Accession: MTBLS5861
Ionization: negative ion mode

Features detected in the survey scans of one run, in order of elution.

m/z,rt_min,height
879.449,10.63,1.6e5
879.134,10.63,1.5e5
880.101,10.63,1.3e5
879.240,10.63,1.2e5
879.201,10.63,1.2e5
880.421,10.63,1.2e5
880.487,10.63,1.1e5
879.171,10.63,8.2e4
880.972,10.63,8.0e4
881.250,10.63,7.8e4
881.044,10.63,6.9e4
881.928,10.63,5.2e4
881.898,10.63,4.5e4
881.860,10.63,3.8e4
882.212,10.63,3.1e4
882.828,10.63,2.2e4
882.866,10.63,2.1e4
907.689,10.63,1.3e4
880.140,10.65,1.7e5
880.071,10.65,1.7e5
880.244,10.65,1.4e5
881.666,10.65,1.0e5
881.531,10.65,6.0e4
905.509,10.65,3.7e4
877.630,10.65,3.6e4
882.313,10.65,2.3e4
883.074,10.65,1.8e4
907.258,10.65,1.4e4
877.780,10.65,1.3e4
908.000,10.65,1.1e4
904.850,10.68,1.8e5
786.615,10.68,1.5e5
904.750,10.68,1.5e5
879.276,10.68,1.4e5
636.597,10.68,5.6e4
798.651,10.68,5.4e4
821.554,10.68,5.4e4
904.887,10.68,5.0e4
905.406,10.68,4.7e4
905.227,10.68,3.7e4
